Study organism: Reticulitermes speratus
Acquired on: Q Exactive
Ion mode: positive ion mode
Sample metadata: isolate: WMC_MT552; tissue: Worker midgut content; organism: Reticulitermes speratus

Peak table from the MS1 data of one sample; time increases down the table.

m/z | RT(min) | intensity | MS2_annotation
846.4949 | 37.26 | 1.4e5 |
610.5410 | 37.30 | 2.1e6 |
631.4703 | 37.30 | 1.8e6 |
615.4962 | 37.33 | 6.1e5 |
772.5860 | 37.36 | 4.4e5 |
802.6326 | 37.36 | 3.9e5 | PC 37:1, C45H88NO8P [M+H]+
665.4544 | 37.36 | 2.8e5 |
644.5251 | 37.36 | 2.2e5 |
627.4977 | 37.36 | 1.8e5 |
598.5411 | 37.40 | 9.5e5 | DG 33:1, C36H68O5 [M+NH4]+
619.4703 | 37.40 | 7.2e5 |
603.4964 | 37.40 | 3.2e5 |
841.6601 | 37.40 | 1.7e5 |
636.5568 | 37.56 | 8.4e6 | DG 36:3, C39H70O5 [M+NH4]+
657.4860 | 37.56 | 5.2e6 |
641.5118 | 37.56 | 2.1e6 |
552.5143 | 37.56 | 1.6e5 |
664.5882 | 37.56 | 1.3e5 |
601.5190 | 37.59 | 2.0e5 |
662.5723 | 37.59 | 1.4e5 |
758.2225 | 37.68 | 9.0e5 |
565.5670 | 37.78 | 7.4e5 |
760.5859 | 37.78 | 5.8e5 | C42H83NO8P+
598.5410 | 37.78 | 2.7e5 |
772.5860 | 37.81 | 4.3e5 |
914.7246 | 37.96 | 1.6e5 |
624.5566 | 38.00 | 2.5e5 |
645.4859 | 38.00 | 1.9e5 |
774.6376 | 38.03 | 3.8e5 | PC O-36:1, C44H88NO7P [M+H]+
552.5144 | 38.12 | 2.8e5 | C38H66NO+
574.5561 | 38.18 | 3.3e5 |
712.6092 | 38.18 | 2.7e5 |
760.5865 | 38.18 | 2.2e5 | C42H83NO8P+
733.5379 | 38.18 | 1.4e5 |
607.4703 | 38.22 | 1.4e5 |
730.5754 | 38.25 | 2.4e6 | C41H81NO7P+
752.5569 | 38.25 | 4.5e5 |
768.5308 | 38.25 | 3.4e5 |
626.5361 | 38.25 | 1.9e5 |
624.5566 | 38.29 | 2.2e5 |
770.6510 | 38.29 | 1.8e5 |
756.5907 | 38.32 | 1.4e5 |
738.6251 | 38.35 | 1.6e6 |
743.5803 | 38.35 | 2.9e5 |
612.5566 | 38.38 | 1.7e6 | DG 34:1, C37H70O5 [M+NH4]+
633.4859 | 38.38 | 1.2e6 |
759.5540 | 38.38 | 7.1e5 |
617.5118 | 38.38 | 5.5e5 |
698.2558 | 38.45 | 4.6e5 |
732.5906 | 38.48 | 5.2e5 |
586.5410 | 38.51 | 4.6e5 | DG 32:0, C35H68O5 [M+NH4]+
607.4704 | 38.51 | 4.5e5 | C35H68KO5+
591.4962 | 38.51 | 2.5e5 |
793.6675 | 38.51 | 2.1e5 |
814.5968 | 38.51 | 1.4e5 |
764.6406 | 38.61 | 9.8e5 |
785.5697 | 38.61 | 4.7e5 |
769.5959 | 38.61 | 1.9e5 |
816.6477 | 38.64 | 3.9e5 | PC 38:1, C46H90NO8P [M+H]+
612.5568 | 38.71 | 1.5e7 | DG 34:1, C37H70O5 [M+NH4]+
633.4859 | 38.71 | 8.8e6 |
617.5117 | 38.71 | 4.3e6 | C37H70NaO5+
313.2732 | 38.71 | 4.0e5 |
679.4823 | 38.71 | 2.6e5 |
819.6842 | 38.71 | 2.3e5 |
595.5304 | 38.71 | 2.0e5 |
701.4733 | 38.71 | 1.6e5 |
577.5189 | 38.74 | 6.5e5 | C37H69O4+
652.5515 | 38.74 | 2.9e5 | C39H74NO6+
756.5907 | 38.74 | 1.9e5 |
736.6090 | 38.80 | 1.4e5 |
773.5696 | 38.86 | 2.1e5 |
638.5726 | 38.90 | 2.7e7 | DG 36:2, C39H72O5 [M+NH4]+
659.5016 | 38.90 | 1.2e7 |
643.5273 | 38.90 | 5.6e6 |
678.5671 | 38.90 | 1.2e6 | C41H76NO6+
339.2891 | 38.90 | 1.1e6 | C21H39O3+
752.6405 | 38.90 | 5.3e5 |
666.6035 | 38.90 | 3.7e5 |
699.4964 | 38.90 | 3.2e5 |
705.4975 | 38.90 | 3.0e5 |
621.5457 | 38.90 | 2.7e5 |
246.1013 | 38.90 | 2.2e5 |
822.6826 | 38.90 | 2.0e5 |
711.5154 | 38.90 | 1.9e5 |
1264.0672 | 38.90 | 1.4e5 |
790.6563 | 38.93 | 2.0e6 |
603.5343 | 38.93 | 1.1e6 | C39H72O5 [M+H-H2O]+
811.5855 | 38.93 | 7.2e5 |
795.6115 | 38.93 | 2.7e5 |
594.5827 | 38.93 | 2.2e5 |
727.4891 | 38.93 | 1.9e5 |
850.7138 | 38.93 | 1.6e5 |
638.5174 | 38.93 | 1.5e5 |
662.5721 | 38.97 | 3.1e5 |
758.6048 | 38.97 | 1.7e5 |
683.5004 | 39.00 | 1.9e5 |
774.6019 | 39.04 | 4.5e5 |
832.2413 | 39.04 | 4.0e5 |
782.6512 | 39.04 | 3.7e5 |
770.6514 | 39.04 | 1.7e5 |
808.6669 | 39.19 | 3.5e5 |
796.6668 | 39.19 | 1.8e5 |
738.6250 | 39.23 | 1.7e5 |
626.5724 | 39.26 | 8.2e5 | DG 35:1, C38H72O5 [M+NH4]+
647.5016 | 39.26 | 6.2e5 |
631.5276 | 39.26 | 2.8e5 |
764.6405 | 39.35 | 2.7e5 |
778.6561 | 39.37 | 1.4e5 |
626.5723 | 39.60 | 3.2e5 | DG 35:1, C38H72O5 [M+NH4]+
647.5015 | 39.60 | 2.7e5 |
652.5881 | 39.60 | 1.6e5 |
593.5983 | 39.64 | 5.0e5 |
896.7137 | 39.67 | 2.0e5 |
772.2746 | 39.80 | 6.7e5 |
740.6407 | 39.86 | 5.4e5 |
761.5696 | 39.86 | 2.4e5 |
803.6377 | 39.86 | 1.4e5 |
819.6121 | 39.89 | 3.6e5 |
588.5026 | 39.92 | 1.3e7 |
609.4316 | 39.92 | 3.4e6 |
593.4576 | 39.92 | 1.9e6 |
571.4753 | 39.92 | 1.8e6 |
798.6823 | 39.92 | 6.3e5 |
789.5897 | 39.92 | 4.5e5 |
616.5334 | 39.92 | 2.5e5 |
591.5020 | 39.92 | 2.1e5 |
846.6307 | 39.92 | 2.1e5 |
771.6114 | 39.96 | 9.7e5 |
824.6982 | 39.96 | 8.6e5 |
831.6668 | 39.96 | 1.7e5 |
829.6540 | 39.99 | 1.9e5 |
766.6565 | 40.02 | 6.6e6 |
787.5857 | 40.02 | 2.4e6 |
654.5672 | 40.02 | 8.8e5 | C39H72O6 [M+NH4]+
826.7126 | 40.02 | 5.8e5 |
847.6425 | 40.02 | 3.3e5 |
675.4964 | 40.02 | 2.5e5 |
790.5909 | 40.02 | 1.5e5 |
845.6275 | 40.06 | 3.6e5 |
666.5673 | 40.06 | 2.8e5 | C40H72O6 [M+NH4]+
620.5767 | 40.06 | 2.5e5 |
493.3890 | 40.06 | 1.7e5 | C30H53O5+
810.6811 | 40.09 | 1.5e5 |
792.6721 | 40.12 | 8.3e6 | C48H90NO7+
813.6012 | 40.12 | 3.4e6 |
852.7297 | 40.12 | 7.1e5 |
857.6845 | 40.12 | 2.4e5 |
797.6271 | 40.16 | 1.2e6 |
873.6588 | 40.16 | 4.7e5 |
640.5882 | 40.16 | 3.8e5 | DG 36:1, C39H74O5 [M+NH4]+
906.2606 | 40.16 | 2.1e5 |
680.5829 | 40.19 | 1.8e6 |
701.5123 | 40.19 | 6.3e5 |
685.5381 | 40.19 | 2.0e5 |
614.5722 | 40.28 | 3.0e5 |
635.5016 | 40.28 | 2.5e5 |
640.5882 | 40.44 | 5.3e6 | DG 36:1, C39H74O5 [M+NH4]+
661.5173 | 40.44 | 3.5e6 |
645.5431 | 40.44 | 1.6e6 |
801.6012 | 40.44 | 1.4e5 |
339.2892 | 40.44 | 1.4e5 |
780.6720 | 40.47 | 3.3e5 |
605.5496 | 40.47 | 2.7e5 | C39H73O4+
419.3157 | 40.75 | 3.0e5 |
624.5930 | 40.75 | 1.9e5 |
666.6037 | 40.88 | 4.8e5 | DG 38:2, C41H76O5 [M+NH4]+
810.6382 | 40.88 | 2.9e5 |
687.5329 | 40.88 | 2.9e5 |
671.5593 | 40.88 | 1.5e5 |
654.6037 | 40.91 | 1.8e5 | C40H76O5 [M+NH4]+
620.5770 | 40.94 | 1.9e5 |
846.2935 | 40.98 | 5.0e5 |
832.7036 | 41.04 | 2.0e5 |
744.5923 | 41.08 | 1.5e5 |
896.7138 | 41.11 | 2.9e5 |
768.6719 | 41.27 | 2.8e5 |
799.6428 | 41.44 | 2.6e5 |
794.6877 | 41.47 | 1.5e6 |
815.6169 | 41.47 | 6.3e5 |
642.6038 | 41.85 | 1.6e5 | DG 36:0, C39H76O5 [M+NH4]+
744.6143 | 41.91 | 1.9e5 |
668.6194 | 41.97 | 1.8e5 | DG 38:1, C41H78O5 [M+NH4]+
920.3127 | 41.99 | 2.1e5 |
770.6299 | 42.02 | 3.3e5 |
791.5595 | 42.02 | 1.6e5 |
780.6720 | 42.44 | 2.0e5 |
806.6878 | 42.79 | 1.8e5 |
832.7033 | 42.84 | 3.0e5 |
890.7818 | 42.84 | 2.6e5 |
413.2662 | 42.95 | 1.3e5 |
812.6553 | 43.27 | 1.7e5 |
774.6614 | 43.43 | 1.9e5 |
800.6770 | 43.51 | 2.1e5 |
750.6612 | 43.63 | 2.1e5 |
738.6613 | 43.71 | 2.8e5 |
808.7034 | 43.73 | 4.5e5 |
776.6768 | 43.77 | 1.4e5 | C48H90NO6+
834.7191 | 43.82 | 7.3e5 |
855.6484 | 43.82 | 1.5e5 |
868.7246 | 43.85 | 1.7e5 |
814.6930 | 43.95 | 1.4e5 |
802.6925 | 43.98 | 3.9e5 | C50H92NO6+
823.6220 | 43.98 | 1.6e5 |
860.7346 | 44.01 | 1.7e5 |
764.6769 | 44.07 | 5.0e5 |
785.6064 | 44.07 | 2.0e5 |
752.6770 | 44.07 | 1.6e5 |
790.6926 | 44.43 | 3.1e5 | C49H92NO6+
816.7082 | 44.63 | 2.3e5 |
917.6855 | 44.66 | 2.0e5 |
896.7560 | 44.69 | 3.8e5 |
799.6220 | 44.83 | 3.1e5 |
766.6927 | 44.87 | 1.4e6 | TG 44:1, C47H88O6 [M+NH4]+
778.6926 | 44.87 | 7.7e5 | C48H88O6 [M+NH4]+
787.6220 | 44.87 | 4.8e5 |
860.7346 | 44.87 | 1.9e5 |
771.6478 | 44.87 | 1.7e5 |
825.6375 | 44.90 | 4.3e5 |
862.7501 | 44.90 | 3.4e5 |
836.7345 | 44.90 | 2.8e5 |
809.6635 | 44.90 | 1.4e5 |
804.7084 | 44.93 | 1.2e6 | TG 47:3, C50H90O6 [M+NH4]+
896.7563 | 44.93 | 4.0e5 |
886.7508 | 44.93 | 2.0e5 |
917.6858 | 44.93 | 1.6e5 |
797.6636 | 45.00 | 1.6e5 |
922.7719 | 45.03 | 3.0e5 |
880.7189 | 45.10 | 1.2e6 |
901.6484 | 45.10 | 2.3e5 |
818.7241 | 45.16 | 1.3e6 |
839.6533 | 45.16 | 5.6e5 |
823.6793 | 45.16 | 1.7e5 |
801.6376 | 45.19 | 2.1e5 |
792.7084 | 45.23 | 1.1e6 |
780.7085 | 45.23 | 6.0e5 | TG 45:1, C48H90O6 [M+NH4]+
948.7877 | 45.23 | 4.3e5 |
813.6387 | 45.23 | 3.5e5 |
969.7171 | 45.25 | 1.7e5 |
844.7397 | 45.52 | 6.0e5 | C53H98NO6+
865.6690 | 45.52 | 2.4e5 |
806.7241 | 45.55 | 4.3e5 | C50H96NO6+
827.6535 | 45.55 | 1.7e5 |
832.7397 | 45.68 | 3.5e5 |
896.7712 | 45.68 | 3.3e5 |
853.6689 | 45.68 | 1.4e5 |
924.7876 | 45.71 | 9.2e5 |
945.7167 | 45.71 | 3.6e5 |
950.8034 | 45.74 | 1.2e6 |
971.7327 | 45.74 | 4.6e5 |
858.7553 | 45.74 | 2.6e5 | C54H96O6 [M+NH4]+
768.7085 | 45.89 | 2.7e5 |
794.7242 | 45.94 | 3.5e6 |
815.6535 | 45.94 | 1.0e6 |
924.7875 | 45.94 | 7.6e5 |
799.6793 | 45.94 | 3.6e5 |
945.7169 | 45.94 | 2.7e5 |
820.7399 | 46.00 | 5.2e6 | TG 48:2, C51H94O6 [M+NH4]+
841.6689 | 46.00 | 1.7e6 |
950.8033 | 46.00 | 1.1e6 |
825.6948 | 46.00 | 5.4e5 |
971.7327 | 46.00 | 4.0e5 |
851.7105 | 46.20 | 2.6e5 |
869.6893 | 46.20 | 2.0e5 |
782.7242 | 46.20 | 1.7e5 | C48H96NO6+
808.7399 | 46.26 | 1.1e6 |
829.6690 | 46.26 | 3.9e5 |
846.7554 | 46.29 | 2.7e6 | TG 50:3, C53H96O6 [M+NH4]+
834.7556 | 46.29 | 1.5e6 | TG 49:2, C52H96O6 [M+NH4]+
867.6846 | 46.29 | 9.1e5 |
855.6846 | 46.29 | 4.8e5 |
839.7108 | 46.29 | 1.4e5 |
872.7710 | 46.35 | 1.2e6 |
893.7005 | 46.35 | 4.1e5 |
898.7869 | 46.45 | 1.3e6 | TG 54:5, C57H100O6 [M+NH4]+
919.7164 | 46.45 | 4.1e5 |
860.7710 | 46.48 | 4.9e5 | C54H98O6 [M+NH4]+
881.7006 | 46.48 | 1.8e5 |
874.7862 | 46.66 | 1.9e5 |
952.8191 | 46.66 | 1.4e5 |
573.9004 | 46.81 | 9.1e5 |
262.0502 | 46.81 | 3.6e5 |
243.0193 | 46.81 | 2.5e5 |
571.9053 | 46.81 | 1.7e5 |
513.8426 | 46.81 | 1.6e5 |
796.7420 | 46.88 | 3.8e5 |
952.8188 | 46.88 | 1.8e5 |
822.7556 | 46.91 | 3.6e6 | TG 48:1, C51H96O6 [M+NH4]+
843.6849 | 46.91 | 1.0e6 |
827.7108 | 46.91 | 3.3e5 |
848.7713 | 46.95 | 1.3e7 | TG 50:2, C53H98O6 [M+NH4]+
869.7003 | 46.95 | 3.0e6 |
853.7260 | 46.95 | 1.0e6 |
924.8025 | 46.98 | 2.7e5 |
895.7161 | 47.05 | 1.8e6 |
879.7419 | 47.08 | 6.0e5 |
874.7869 | 47.11 | 6.8e6 |
926.8176 | 47.15 | 1.9e5 |
900.8028 | 47.18 | 1.1e7 |
921.7318 | 47.18 | 2.3e6 |
836.7711 | 47.18 | 1.1e6 |
905.7575 | 47.18 | 8.2e5 |
810.7560 | 47.18 | 1.5e5 | TG 47:0, C50H96O6 [M+NH4]+
862.7870 | 47.22 | 2.9e6 | TG 51:2, C54H100O6 [M+NH4]+
857.7003 | 47.22 | 2.7e5 |
867.7422 | 47.22 | 2.5e5 |
883.7162 | 47.25 | 7.3e5 |
888.8025 | 47.42 | 5.1e5 | C56H106NO6+
909.7319 | 47.42 | 1.4e5 |
824.7713 | 47.77 | 3.2e5 |
850.7872 | 47.81 | 4.9e6 |
871.7166 | 47.81 | 7.3e5 |
855.7423 | 47.81 | 2.5e5 |
876.8030 | 47.84 | 2.8e7 |
897.7321 | 47.84 | 3.7e6 |
881.7576 | 47.84 | 1.5e6 |
603.5354 | 47.84 | 2.3e5 |
577.5195 | 47.84 | 1.6e5 |
902.8184 | 47.87 | 2.6e7 | TG 54:3, C57H104O6 [M+NH4]+
923.7473 | 47.87 | 3.5e6 |
907.7731 | 47.87 | 1.2e6 | C57H104NaO6+
327.0081 | 47.87 | 3.1e5 |
393.2905 | 47.87 | 1.4e5 |
928.8341 | 47.96 | 1.4e5 |
890.8184 | 48.07 | 1.3e6 | C56H104O6 [M+NH4]+
864.8025 | 48.07 | 6.0e5 |
885.7316 | 48.07 | 1.6e5 |
911.7477 | 48.10 | 3.7e5 |
904.8341 | 48.64 | 5.3e6 | TG 54:2, C57H106O6 [M+NH4]+
878.8182 | 48.64 | 2.1e6 | TG 52:1, C55H104O6 [M+NH4]+
925.7632 | 48.64 | 1.2e6 |
909.7891 | 48.64 | 4.2e5 | C57H106NaO6+
899.7477 | 48.64 | 4.1e5 |
883.7738 | 48.64 | 1.6e5 |
930.8496 | 48.78 | 5.1e5 |
951.7792 | 48.78 | 1.4e5 |
918.8497 | 48.84 | 1.7e5 | TG 55:2, C58H108O6 [M+NH4]+
892.8339 | 48.84 | 1.6e5 |
906.8496 | 49.36 | 4.6e5 |
932.8653 | 49.39 | 1.6e5 |
419.3156 | 55.44 | 1.9e5 |
379.0136 | 56.90 | 8.2e5 |
393.0656 | 56.97 | 3.4e5 |
269.2111 | 57.26 | 1.5e5 |
354.1153 | 58.28 | 2.2e5 |
372.1261 | 58.75 | 1.7e5 |
262.0503 | 58.79 | 2.8e5 |
275.1178 | 59.05 | 4.3e5 |
360.9902 | 59.05 | 1.9e5 |
340.0634 | 59.29 | 1.5e5 |
294.1487 | 59.32 | 4.5e5 |
575.9045 | 59.32 | 1.6e5 |
531.8534 | 59.32 | 1.5e5 |
415.1757 | 59.44 | 1.6e5 |
597.8044 | 59.48 | 1.8e5 |
